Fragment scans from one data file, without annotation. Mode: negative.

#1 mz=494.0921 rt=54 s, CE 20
96.9590 Th / 9
193.0344 Th / 43
396.1140 Th / 100
397.1174 Th / 12

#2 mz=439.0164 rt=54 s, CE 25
78.9580 Th / 7
96.9686 Th / 100
176.9351 Th / 84
194.9457 Th / 56
243.0616 Th / 38
243.8629 Th / 62
253.9279 Th / 5
323.8293 Th / 48
341.8399 Th / 41
403.7958 Th / 8
421.8065 Th / 11

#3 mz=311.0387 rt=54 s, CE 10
191.0197 Th / 100
311.0374 Th / 9

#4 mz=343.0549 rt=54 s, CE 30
78.9582 Th / 22
87.0079 Th / 5
96.9688 Th / 100
153.0298 Th / 38
154.0331 Th / 35
155.0342 Th / 7
171.0055 Th / 5
183.0404 Th / 4
184.0443 Th / 4
214.0478 Th / 4
243.0616 Th / 5
244.0654 Th / 18
245.0664 Th / 7

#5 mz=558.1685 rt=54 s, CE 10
293.0870 Th / 1
337.0772 Th / 3
558.1672 Th / 100

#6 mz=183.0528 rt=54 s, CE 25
96.9600 Th / 100
103.0403 Th / 4

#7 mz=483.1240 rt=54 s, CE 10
187.0724 Th / 1
236.9712 Th / 2
238.9655 Th / 1
243.0623 Th / 3
267.1100 Th / 13
296.0381 Th / 1
312.1205 Th / 1
330.1308 Th / 4
362.1029 Th / 9
364.1180 Th / 1
396.0903 Th / 1
483.1227 Th / 100

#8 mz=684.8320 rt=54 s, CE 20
194.9449 Th / 43
292.9221 Th / 100
390.8990 Th / 7

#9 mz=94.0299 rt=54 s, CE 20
66.0349 Th / 4
94.0297 Th / 100

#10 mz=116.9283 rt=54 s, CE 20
99.9256 Th / 9
106.9434 Th / 1
116.9283 Th / 100

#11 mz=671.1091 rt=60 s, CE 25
167.0210 Th / 100
335.0498 Th / 7

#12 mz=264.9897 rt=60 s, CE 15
96.9600 Th / 100

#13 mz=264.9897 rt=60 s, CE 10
96.9600 Th / 100
264.9888 Th / 5

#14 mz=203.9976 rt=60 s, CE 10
124.0402 Th / 9
203.9972 Th / 100

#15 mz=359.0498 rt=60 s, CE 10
191.0196 Th / 100

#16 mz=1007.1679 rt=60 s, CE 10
167.0210 Th / 11
335.0497 Th / 100
336.0527 Th / 5
503.0783 Th / 6

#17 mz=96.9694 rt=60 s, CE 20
78.9588 Th / 100
96.9695 Th / 14

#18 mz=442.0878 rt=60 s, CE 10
344.1096 Th / 100
345.1130 Th / 12
442.0866 Th / 58

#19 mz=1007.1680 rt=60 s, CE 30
167.0210 Th / 100
335.0499 Th / 52

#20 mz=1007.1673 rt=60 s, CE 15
167.0210 Th / 18
335.0498 Th / 100
336.0526 Th / 5

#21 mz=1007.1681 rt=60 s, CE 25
167.0211 Th / 72
335.0499 Th / 100
336.0527 Th / 5

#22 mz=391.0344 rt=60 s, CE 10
222.9920 Th / 15
257.9833 Th / 2
391.0329 Th / 100

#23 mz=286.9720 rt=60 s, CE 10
167.0210 Th / 100
286.9706 Th / 57

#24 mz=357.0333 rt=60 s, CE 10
167.0210 Th / 56
357.0317 Th / 100

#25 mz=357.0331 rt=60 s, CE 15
167.0210 Th / 100
357.0317 Th / 26

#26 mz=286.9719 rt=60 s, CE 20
167.0210 Th / 100

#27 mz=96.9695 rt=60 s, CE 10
78.9588 Th / 64
96.9691 Th / 100

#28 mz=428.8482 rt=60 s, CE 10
312.8593 Th / 15
330.8699 Th / 100
410.8363 Th / 5
428.8467 Th / 19

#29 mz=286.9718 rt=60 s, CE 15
167.0210 Th / 100
286.9708 Th / 9

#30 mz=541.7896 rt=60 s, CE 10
443.8114 Th / 100
444.8186 Th / 15

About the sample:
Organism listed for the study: Homo sapiens
Title: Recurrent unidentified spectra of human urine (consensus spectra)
